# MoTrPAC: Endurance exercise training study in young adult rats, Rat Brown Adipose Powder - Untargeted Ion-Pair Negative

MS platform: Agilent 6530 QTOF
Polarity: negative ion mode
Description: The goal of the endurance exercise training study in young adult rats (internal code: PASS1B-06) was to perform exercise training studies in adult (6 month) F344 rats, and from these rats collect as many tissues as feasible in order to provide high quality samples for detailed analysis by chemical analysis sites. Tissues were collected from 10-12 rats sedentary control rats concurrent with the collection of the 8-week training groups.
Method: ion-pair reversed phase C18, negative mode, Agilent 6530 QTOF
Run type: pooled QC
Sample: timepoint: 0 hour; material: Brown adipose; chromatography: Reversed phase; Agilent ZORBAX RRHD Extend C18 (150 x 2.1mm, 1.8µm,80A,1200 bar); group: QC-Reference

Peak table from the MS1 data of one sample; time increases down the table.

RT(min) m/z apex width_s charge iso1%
13.80 738.042 3.1e3 6 - -
13.80 802.050 2.8e3 32 - -
13.80 808.057 2.2e3 29 - -
13.80 895.054 1.8e3 11 - -
13.82 525.270 6.9e3 5 1 33
13.82 323.185 4.4e3 5 - -
13.82 472.253 2.5e3 21 - -
13.82 842.061 2.1e3 23 - -
13.82 919.037 1.9e3 15 - -
13.84 569.009 3.6e3 9 1 44
13.84 737.041 2.9e3 11 - -
13.84 653.017 2.8e3 7 - -
13.84 864.073 2.4e3 7 - -
13.84 670.021 2.4e3 7 - -
13.85 496.305 6.2e3 5 1 32
13.85 755.042 3.3e3 8 - -
13.85 498.292 3.2e3 6 - -
13.85 645.016 3.1e3 5 - -
13.85 484.276 2.9e3 11 - -
13.85 732.032 2.7e3 6 - -
13.85 644.024 2.5e3 10 - -
13.85 563.008 2.5e3 6 - -
13.85 543.008 2.2e3 7 - -
13.85 493.328 2.1e3 5 - -
13.85 1185.058 2.0e3 12 - -
13.85 467.287 2.0e3 22 - -
13.85 62.988 2.0e3 29 - -
13.87 514.360 3.2e3 4 - -
13.87 587.011 3.0e3 5 - -
13.87 389.309 2.7e3 24 - -
13.87 821.044 2.4e3 6 - -
13.87 652.023 2.1e3 9 - -
13.87 810.047 2.0e3 10 - -
13.87 352.245 1.9e3 78 - -
13.89 551.325 2.8e3 4 - -
13.89 662.027 2.2e3 8 - -
13.89 820.039 2.2e3 8 - -
13.89 1143.060 1.9e3 6 - -
13.89 1149.059 1.9e3 8 - -
13.90 1038.020 4.5e3 45 - -
